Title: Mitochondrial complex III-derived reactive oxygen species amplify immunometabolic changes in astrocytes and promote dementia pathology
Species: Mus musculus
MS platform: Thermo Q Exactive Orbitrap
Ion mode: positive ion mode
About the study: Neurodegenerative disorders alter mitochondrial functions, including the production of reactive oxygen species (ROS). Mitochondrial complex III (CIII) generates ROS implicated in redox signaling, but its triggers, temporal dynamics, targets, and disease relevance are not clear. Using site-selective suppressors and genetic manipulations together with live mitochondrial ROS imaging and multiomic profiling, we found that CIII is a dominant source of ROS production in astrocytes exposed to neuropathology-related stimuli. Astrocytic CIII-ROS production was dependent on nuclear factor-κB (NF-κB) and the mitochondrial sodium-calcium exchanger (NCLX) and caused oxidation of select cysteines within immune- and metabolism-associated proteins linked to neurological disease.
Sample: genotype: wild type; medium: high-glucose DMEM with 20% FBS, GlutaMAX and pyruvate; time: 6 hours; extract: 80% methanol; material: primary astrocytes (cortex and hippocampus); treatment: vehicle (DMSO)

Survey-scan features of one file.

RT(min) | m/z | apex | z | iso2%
9.68 | 223.553 | 1.5e5 | 2 | -
9.68 | 294.070 | 1.4e5 | - | -
9.68 | 216.066 | 1.4e5 | - | -
9.68 | 273.107 | 1.3e5 | - | -
9.68 | 249.096 | 1.3e5 | - | -
9.68 | 304.056 | 1.2e5 | - | -
9.68 | 344.100 | 7.0e4 | - | -
9.68 | 143.018 | 6.9e4 | - | -
9.68 | 395.087 | 5.3e4 | - | -
9.68 | 468.073 | 4.0e4 | - | -
9.70 | 331.590 | 4.0e5 | 2 | -
9.70 | 304.087 | 3.8e5 | 1 | 22
9.70 | 241.559 | 3.6e5 | 2 | -
9.70 | 250.050 | 3.4e5 | - | -
9.70 | 222.565 | 1.6e5 | - | -
9.70 | 342.575 | 1.5e5 | - | -
9.70 | 212.568 | 1.2e5 | - | -
9.70 | 422.090 | 1.0e5 | - | -
9.70 | 354.128 | 7.9e4 | - | -
9.70 | 201.560 | 6.8e4 | - | -
9.70 | 145.049 | 6.5e4 | - | -
9.70 | 362.101 | 5.8e4 | - | -
9.70 | 496.118 | 5.4e4 | - | -
9.70 | 316.055 | 4.4e4 | - | -
9.72 | 468.140 | 4.8e5 | - | -
9.72 | 350.101 | 2.4e5 | - | -
9.72 | 343.074 | 2.3e5 | 2 | -
9.72 | 251.088 | 1.9e5 | - | -
9.72 | 648.204 | 1.8e5 | - | -
9.72 | 219.133 | 1.5e5 | - | -
9.72 | 332.589 | 1.5e5 | - | -
9.72 | 242.558 | 1.4e5 | - | -
9.72 | 497.184 | 1.1e5 | - | -
9.72 | 521.165 | 1.0e5 | - | -
9.72 | 205.118 | 9.6e4 | - | -
9.72 | 202.051 | 8.0e4 | - | -
9.72 | 233.082 | 7.3e4 | - | -
9.72 | 363.084 | 6.3e4 | - | -
9.72 | 147.022 | 6.0e4 | - | -
9.72 | 140.068 | 5.1e4 | - | -
